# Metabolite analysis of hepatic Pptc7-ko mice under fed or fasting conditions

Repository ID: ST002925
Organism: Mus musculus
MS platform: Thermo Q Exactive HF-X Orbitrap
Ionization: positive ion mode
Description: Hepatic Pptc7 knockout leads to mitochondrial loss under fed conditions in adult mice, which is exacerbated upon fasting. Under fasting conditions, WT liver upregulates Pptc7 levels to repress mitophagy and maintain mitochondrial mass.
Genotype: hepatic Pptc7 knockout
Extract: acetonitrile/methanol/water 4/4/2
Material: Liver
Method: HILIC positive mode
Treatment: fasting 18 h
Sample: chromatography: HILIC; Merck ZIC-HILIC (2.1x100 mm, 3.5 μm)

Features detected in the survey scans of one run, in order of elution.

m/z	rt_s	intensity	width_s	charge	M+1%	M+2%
531.3100	175	1.3e6	34	-	-	-
496.2728	175	1.2e6	35	-	-	-
695.4994	175	2.8e5	24	-	-	-
643.2248	178	2.3e5	25	-	-	-
316.3209	179	2.1e6	12	1	20	-
532.3133	179	4.2e5	27	-	-	-
485.5041	179	2.6e5	13	-	-	-
127.0729	179	3.3e5	19	-	-	-
138.1277	181	1.2e6	28	-	-	-
650.3218	181	1.1e6	20	1	31	-
497.2763	181	3.9e5	28	-	-	-
558.2473	181	1.0e6	31	1	31	-
166.0975	181	3.5e5	61	-	-	-
672.3038	181	3.5e5	15	-	-	-
574.2207	181	2.6e5	27	-	-	-
478.2623	181	2.3e5	25	-	-	-
406.2025	182	3.2e5	10	-	-	-
552.2381	183	2.7e5	28	-	-	-
304.3117	183	4.0e5	12	-	-	-
374.3628	183	2.9e5	10	-	-	-
218.1751	183	2.8e5	19	-	-	-
104.9927	185	2.8e6	13	-	-	-
123.0555	185	1.5e6	13	-	-	-
123.9409	186	1.3e6	17	-	-	-
79.9903	186	9.6e5	16	-	-	-
242.2843	187	3.3e5	13	-	-	-
173.0669	188	8.3e5	20	-	-	-
822.4772	188	6.9e5	25	-	-	-
854.5667	188	3.6e5	43	-	-	-
275.3904	188	3.4e5	7	-	-	-
137.4397	188	3.3e5	4	-	-	-
136.6539	188	3.3e5	4	-	-	-
139.9147	189	1.3e6	51	-	-	-
136.9405	189	8.0e5	18	-	-	-
232.1189	189	2.4e5	15	-	-	-
112.0509	190	6.4e5	25	-	-	-
346.3314	190	1.8e6	13	1	20	-
178.0723	191	2.1e6	25	-	-	-
137.1496	191	7.3e5	15	-	-	-
274.5673	191	5.4e5	11	-	-	-
160.0250	191	4.5e5	24	-	-	-
258.1087	191	3.3e5	22	-	-	-
273.0841	191	1.7e6	20	-	-	-
295.0663	191	1.2e6	15	-	-	-
272.2583	191	1.1e6	16	-	-	-
273.9774	191	5.0e5	8	-	-	-
446.3990	191	3.7e5	14	-	-	-
874.5640	191	3.7e5	13	-	-	-
192.1595	192	8.7e5	22	-	-	-
273.1653	192	3.7e5	4	-	-	-
239.2483	192	3.5e5	8	-	-	-
138.0428	193	2.6e6	24	1	6	-
244.0053	193	2.5e5	24	-	-	-
200.0543	193	2.5e6	25	-	-	-
799.4906	193	2.2e6	25	1	55	14
107.9672	193	1.6e6	8	-	-	-
241.1910	193	1.5e6	20	1	18	-
217.0819	193	7.3e5	24	-	-	-
936.7200	193	7.2e5	15	-	-	-
181.0096	193	5.4e5	24	-	-	-
652.3381	193	4.7e5	11	1	34	-
551.2498	193	4.1e5	22	-	-	-
649.5256	193	2.9e5	11	1	48	-
585.3745	193	2.7e5	15	-	-	-
273.2619	193	2.3e5	17	-	-	-
821.4742	194	1.2e6	25	-	-	-
98.0718	194	4.6e5	2	-	-	-
139.0500	194	4.0e5	27	-	-	-
234.2065	194	3.2e5	21	-	-	-
123.0555	195	1.4e6	4	-	-	-
138.1277	195	1.2e6	13	-	-	-
937.7235	195	4.1e5	17	-	-	-
250.1045	196	8.5e5	11	1	17	-
112.0872	198	7.5e5	28	-	-	-
260.2582	198	3.9e5	14	-	-	-
137.0652	198	3.5e5	119	-	-	-
329.2794	198	3.4e5	25	1	27	-
213.2325	199	5.5e5	9	-	-	-
126.0776	200	2.3e5	18	-	-	-
113.0349	201	3.5e5	12	-	-	-
230.0515	202	6.7e5	16	-	-	-
74.0971	203	7.3e5	46	-	-	-
234.0770	204	3.1e5	187	-	-	-
252.0334	206	3.8e5	18	-	-	-
293.8957	206	2.8e5	93	-	-	-
130.0864	208	1.0e6	13	1	8	-
190.0534	208	3.4e5	60	-	-	-
246.4926	208	2.3e5	5	-	-	-
305.3031	209	4.8e5	19	-	-	-
104.9927	210	2.4e6	20	-	-	-
123.9409	210	1.2e6	10	-	-	-
908.6890	210	3.0e5	9	1	56	-
244.2270	210	4.0e5	15	-	-	-
170.0303	211	2.5e5	12	-	-	-
528.2706	214	2.4e6	21	1	33	-
202.2165	214	5.6e5	37	-	-	-
373.3413	214	4.3e5	7	1	22	-
799.5115	214	3.9e5	28	-	-	-
372.3471	214	3.8e5	22	-	-	-
489.3184	214	3.6e5	23	1	29	-
